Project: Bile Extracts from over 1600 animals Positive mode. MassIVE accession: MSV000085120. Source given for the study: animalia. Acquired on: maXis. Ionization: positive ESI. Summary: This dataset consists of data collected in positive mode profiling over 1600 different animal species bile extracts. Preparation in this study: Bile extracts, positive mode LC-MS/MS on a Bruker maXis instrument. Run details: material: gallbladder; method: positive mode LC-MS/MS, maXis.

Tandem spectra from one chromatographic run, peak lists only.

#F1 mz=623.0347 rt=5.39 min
289.9454,74
331.9494,113
351.9560,92
373.9671,66
393.9723,200
413.9775,150
415.9755,167
455.9879,200
475.9940,227
477.9876,420
540.0063,1000
541.0033,105
558.0127,305
623.0324,963

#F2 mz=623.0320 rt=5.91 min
329.9583,77
331.9546,183
393.9674,204
413.9751,204
415.9704,122
455.9861,218
457.9748,74
475.9930,237
477.9871,442
478.9756,73
540.0060,1000
541.0077,101
558.0172,305
623.0304,872

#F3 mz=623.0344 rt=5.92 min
331.9519,151
351.9622,85
393.9684,290
395.9684,64
413.9766,163
415.9702,181
455.9864,219
475.9928,300
477.9910,474
478.9824,66
540.0060,1000
541.0131,105
558.0190,317
623.0312,892

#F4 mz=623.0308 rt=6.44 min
331.9533,114
351.9606,107
353.9494,88
393.9701,174
413.9785,130
415.9726,144
455.9911,253
457.9855,79
475.9949,256
477.9893,335
540.0049,1000
541.0073,116
558.0167,294
623.0358,893

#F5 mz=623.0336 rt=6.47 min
289.9382,67
331.9528,120
351.9595,102
393.9689,210
413.9781,176
415.9716,102
455.9875,263
457.9724,70
475.9954,206
477.9871,358
540.0078,1000
541.0066,101
558.0131,354
623.0300,767

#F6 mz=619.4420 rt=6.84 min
289.9425,103
331.9490,109
351.9681,105
353.9591,82
393.9685,232
413.9756,152
415.9720,185
455.9902,223
475.9906,209
477.9836,362
540.0043,1000
541.0052,131
558.0145,254
619.4367,370

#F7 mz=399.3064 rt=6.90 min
107.0857,83
111.0687,59
111.1177,59
147.1169,67
149.1290,70
177.1243,64
184.0765,443
217.0974,62
264.2690,336
311.2895,63
339.2162,67
341.1754,62
349.2634,82
399.3093,1000

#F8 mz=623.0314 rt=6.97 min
291.9376,81
331.9561,136
351.9549,101
393.9697,275
395.9643,78
413.9698,177
415.9689,213
455.9886,173
475.9900,226
477.9843,427
540.0046,999
541.0156,114
558.0144,306
623.0319,1000

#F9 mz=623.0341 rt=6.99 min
289.9428,120
331.9528,141
351.9603,128
393.9727,235
413.9752,193
415.9727,130
455.9851,188
457.9803,98
475.9904,229
477.9869,415
540.0076,1000
541.0119,130
558.0154,297
623.0313,955

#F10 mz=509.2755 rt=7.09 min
107.0875,50
139.1126,65
139.1492,52
149.1320,48
153.1192,47
159.1342,48
184.0707,56
219.2088,122
233.1169,53
267.1184,55
453.2171,166
507.3426,47
507.4084,50
509.2766,1000

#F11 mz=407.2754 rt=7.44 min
110.0927,60
120.0798,362
121.0857,170
166.0877,110
167.0872,68
184.0732,1000
185.0717,95
191.1769,48
264.2681,609
265.2678,234
368.3950,68
405.2334,47
405.2649,56
407.2776,637

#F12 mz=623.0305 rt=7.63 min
331.9545,89
333.9466,78
351.9615,87
393.9755,195
395.9626,69
413.9757,180
415.9660,147
455.9880,192
475.9926,214
477.9875,468
540.0040,1000
540.9898,102
558.0131,355
623.0302,838

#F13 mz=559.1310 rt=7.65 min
291.2556,34
299.0712,43
357.0201,33
359.0858,33
559.1324,1000

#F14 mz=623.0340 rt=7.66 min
331.9572,91
333.9396,110
351.9500,80
393.9713,231
413.9747,138
415.9713,164
455.9846,227
475.9907,274
477.9843,505
478.9882,109
540.0040,1000
541.0131,130
558.0100,374
623.0310,956

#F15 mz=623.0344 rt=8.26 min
289.9467,111
331.9593,131
351.9565,107
373.9723,109
393.9692,185
413.9771,232
415.9701,187
455.9847,349
475.9734,185
477.9820,444
540.0068,980
541.0151,123
558.0145,336
623.0330,1000

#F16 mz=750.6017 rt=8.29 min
146.9776,128
184.0246,45
184.0724,529
185.0798,81
200.9504,34
301.1400,106
413.0926,36
413.2628,1000
414.2657,208
570.5130,137
571.4771,40
571.5304,61
694.5079,140
748.6420,40

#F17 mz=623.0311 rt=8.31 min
289.9465,92
291.9349,112
351.9606,114
393.9679,222
413.9766,182
415.9784,138
455.9825,116
475.9933,232
477.9895,413
540.0065,889
540.9767,78
541.0202,143
558.0182,298
623.0279,1000

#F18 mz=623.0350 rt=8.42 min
289.9500,131
292.9253,71
393.9720,208
413.9668,135
415.9699,182
455.9917,185
457.9815,98
475.9553,95
475.9933,150
477.9883,403
540.0083,1000
558.0184,200
559.0119,70
623.0343,895

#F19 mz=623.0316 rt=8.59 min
226.9534,109
290.9197,113
329.9617,105
331.9452,165
413.9800,256
415.9785,192
455.9810,270
475.9829,250
477.9890,431
540.0070,991
541.0367,109
558.0148,329
559.0099,122
623.0344,1000

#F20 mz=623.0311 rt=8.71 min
200.9530,164
226.9479,123
287.9492,120
289.9469,157
331.9565,179
393.9700,325
413.9742,171
455.9774,215
475.9936,187
477.9868,309
540.0056,856
558.0264,242
621.5012,164
623.0312,1000

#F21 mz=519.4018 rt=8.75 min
119.9956,117
135.0094,134
184.8839,114
206.1931,117
244.8518,136
247.9387,107
270.3198,139
516.3771,169
517.3263,249
517.4247,476
517.4870,113
519.4077,1000

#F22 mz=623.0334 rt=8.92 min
158.9674,153
200.9528,183
216.9222,236
226.9441,306
290.9235,150
331.9543,185
415.9714,270
455.9775,256
475.9938,275
477.9843,408
540.0046,1000
558.0294,239
621.4553,180
623.0309,691

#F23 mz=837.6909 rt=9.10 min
146.9802,287
158.9599,136
184.0716,224
226.9500,1000
294.9401,147
362.8909,139
362.9232,214
430.9175,197
654.6161,615
655.6238,305
778.6022,513
779.5602,129
779.6142,268
780.5609,110

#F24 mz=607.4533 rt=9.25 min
135.0050,119
153.0493,133
200.9522,1000
209.1107,131
223.1276,180
226.9567,116
265.1799,125
336.9042,118
491.3737,129
503.4059,128
604.4838,116
605.4152,134
605.4724,456
607.4528,175

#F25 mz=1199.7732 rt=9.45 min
216.9185,32
226.9537,67
362.9008,18
362.9303,39
420.8892,24
430.0802,19
430.9165,31
472.8988,21
488.8317,21
556.8690,24
1043.7614,20
1197.6467,50
1197.7612,94
1199.7795,1000

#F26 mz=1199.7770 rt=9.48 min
216.9133,22
219.1773,14
226.9482,27
420.8933,15
430.8661,16
667.4062,15
780.5074,16
792.7964,18
984.8104,15
1197.7667,35
1199.7783,1000

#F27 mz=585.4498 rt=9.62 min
135.0008,56
158.9633,47
175.0348,126
190.9198,49
200.8972,40
200.9532,90
218.9227,42
226.9483,62
244.9835,70
529.3860,113
530.4051,60
583.3998,48
583.4644,44
585.4479,1000

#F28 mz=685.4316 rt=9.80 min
685.4318,1000

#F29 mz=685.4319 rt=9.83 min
685.4326,1000

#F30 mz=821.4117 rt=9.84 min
159.1368,24
184.0728,63
200.9479,30
206.8942,28
216.9288,57
226.9096,49
226.9456,95
284.9151,24
354.8913,23
410.8390,23
685.4290,1000
686.3187,54
686.4406,545
687.4420,107

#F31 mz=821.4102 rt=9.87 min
146.9750,51
158.9615,105
200.9475,58
216.9219,105
218.9259,55
226.9530,362
336.9247,55
410.8565,54
478.8570,54
685.3238,55
685.4299,1000
686.3285,56
686.4323,445
687.4451,163

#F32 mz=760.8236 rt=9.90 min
101.0739,163
158.9659,122
184.0129,33
184.0723,1000
185.0467,38
185.0787,126
200.9562,70
216.9261,199
218.9168,93
226.9520,517
270.9782,35
294.9199,35
352.8898,56
758.5743,36

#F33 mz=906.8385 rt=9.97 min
135.0029,62
158.9636,232
226.9538,1000
227.9590,94
294.9452,146
362.8756,69
362.9287,527
363.9482,52
430.9073,198
498.9121,91
566.8991,78
654.6212,63
778.5942,58
837.6689,58

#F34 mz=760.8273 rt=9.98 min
101.0690,46
125.0059,75
158.9426,39
158.9676,207
184.0739,1000
185.0784,82
200.9538,96
216.9232,171
218.9231,47
226.9526,542
294.9364,40
352.9048,68
362.9158,65
420.8861,41

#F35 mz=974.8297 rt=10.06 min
158.9656,136
200.9475,71
226.9002,68
226.9534,1000
263.1566,55
294.9337,156
362.9246,450
410.8416,57
430.9011,306
431.9165,78
437.1882,55
498.8343,57
498.8928,117
566.8610,79

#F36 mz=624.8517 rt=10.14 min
158.9661,263
200.9540,150
216.9238,441
226.9551,534
227.9603,79
294.9348,79
340.3629,92
475.9980,79
477.9933,96
539.9758,128
558.0258,90
622.0258,1000
622.9269,73
623.0336,155

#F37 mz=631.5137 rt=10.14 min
119.0899,41
158.9653,476
208.8945,39
219.0668,37
226.9505,1000
227.9491,45
264.2794,53
360.9548,40
362.9279,45
377.1894,45
629.4319,48
629.5023,109
629.5558,81
629.6060,53

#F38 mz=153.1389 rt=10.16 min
96.0828,54
125.1101,127
153.1364,1000

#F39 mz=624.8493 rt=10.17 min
158.9636,119
200.9519,86
216.9159,112
218.9153,80
226.9521,395
228.9772,61
285.0076,52
352.8993,56
362.9249,56
477.9900,61
540.0006,129
621.9076,89
622.0244,1000
623.0521,148

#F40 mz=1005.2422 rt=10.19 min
158.9634,131
216.9141,57
226.9508,332
256.9608,58
270.9685,108
336.9279,77
362.9273,198
430.9091,130
431.0774,47
460.9199,47
566.8990,55
1003.0554,72
1003.2396,1000
1005.2462,847

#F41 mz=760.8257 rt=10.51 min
149.0181,68
158.9661,186
184.0726,1000
200.9516,106
216.8811,100
216.9214,339
218.9189,201
226.9502,603
227.9434,70
270.9718,93
294.9291,126
420.8925,79
422.8746,78
691.4968,86

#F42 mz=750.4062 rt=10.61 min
135.0038,42
158.9632,38
200.9492,65
216.9200,68
226.9517,215
270.9837,91
693.3491,74
709.3736,1000
710.2649,119
710.3862,579
711.2286,45
711.3800,530
712.2951,44
712.3835,165

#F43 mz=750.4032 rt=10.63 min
158.9663,32
216.9195,41
223.0953,22
226.9504,40
270.9727,22
413.2710,27
693.3666,23
709.2195,56
709.3761,1000
710.2530,25
710.3846,349
711.3748,395
712.3206,42
712.3798,157

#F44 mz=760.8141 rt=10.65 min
134.9923,44
135.0060,43
158.9691,145
184.0734,1000
200.9514,101
216.9220,297
218.9178,103
226.9136,88
226.9497,625
294.9446,44
352.8710,51
352.9023,97
353.9201,52
354.8882,104

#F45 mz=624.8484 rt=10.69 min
158.9663,244
200.9513,96
216.8995,74
216.9258,301
218.9161,95
226.9465,430
415.9721,65
477.9681,67
539.9965,121
558.0198,94
622.0280,1000
622.9459,76
623.0087,152
623.0454,135

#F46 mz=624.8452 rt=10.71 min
158.9578,167
200.9475,169
216.9252,325
226.9520,525
340.3669,77
351.9626,76
393.9733,87
477.9446,115
477.9876,92
539.9943,243
540.9915,76
622.0232,1000
622.9364,80
623.0322,215

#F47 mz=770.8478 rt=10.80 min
158.9617,101
226.8900,29
226.9510,1000
227.9530,43
294.9333,117
362.9250,118
378.9048,24
430.9132,40

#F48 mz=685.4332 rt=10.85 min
135.0083,45
158.9662,57
200.9559,55
226.9493,143
261.0036,42
294.9393,39
317.2000,98
649.4914,39
685.4395,1000

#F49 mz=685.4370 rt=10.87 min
120.0084,52
135.0031,127
140.9727,46
158.9648,181
200.9560,53
216.9221,91
226.9244,48
226.9516,256
317.2050,134
345.2007,66
437.2119,49
619.5391,79
683.5984,52
685.4337,1000

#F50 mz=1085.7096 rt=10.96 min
158.9653,373
226.9491,1000
268.9523,66
270.9447,110
270.9778,140
336.9243,95
362.9319,70
404.9180,100
406.9500,131
430.8930,97
474.9153,72
474.9420,106
881.7332,86
882.7740,73

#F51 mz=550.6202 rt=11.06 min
158.9599,547
298.3484,1000
413.2668,650

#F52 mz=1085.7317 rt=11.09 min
158.9654,891
200.9477,107
226.9149,157
226.9516,1000
227.9503,73
270.9781,307
294.9424,108
336.9250,76
362.9203,115
406.9373,93
474.9230,114
540.8736,147
881.7925,79
882.7843,75

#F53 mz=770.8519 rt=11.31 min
158.9646,144
226.9052,54
226.9506,1000
227.9547,50
294.9383,41
362.9245,167
430.9131,65

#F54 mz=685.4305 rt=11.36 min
158.9657,83
165.0893,41
226.9541,119
243.9411,44
317.1956,46
685.4324,1000

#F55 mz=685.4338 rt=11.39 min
158.9593,112
226.9459,141
256.9479,52
317.1883,56
347.0052,73
362.9052,55
473.4402,54
621.4063,73
683.5831,60
685.4286,1000

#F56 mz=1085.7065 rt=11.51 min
158.9680,318
226.9505,1000
270.9750,128
294.9297,84
329.2424,82
362.9228,212
406.9500,130
430.9136,94
472.8911,130
474.9267,101
540.9089,86
542.9364,79
881.7016,87
882.7740,98

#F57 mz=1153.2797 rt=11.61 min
158.9605,204
226.9517,1000
270.9717,157
294.9060,88
362.9251,101
404.9131,108
430.9066,88
474.9447,149
498.8799,97
678.8632,95
770.8799,86
882.7507,87
1151.2817,189
1153.2743,340

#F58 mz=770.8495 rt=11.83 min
158.9389,20
158.9637,131
226.9498,1000
227.9517,26
294.9077,34
294.9337,64
362.9219,103
430.8980,52

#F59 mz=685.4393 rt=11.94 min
158.9727,133
162.0572,59
190.9754,58
208.9536,54
226.9256,52
226.9591,78
290.0053,52
343.2285,73
682.5991,63
685.4359,1000

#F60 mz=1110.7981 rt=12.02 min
158.9699,268
226.9524,1000
294.9390,121
362.9273,762
430.9082,702
431.9155,98
465.1893,71
498.8951,237
566.8824,305
634.8605,166
702.8212,83
702.8683,175
770.8083,97
770.8577,102
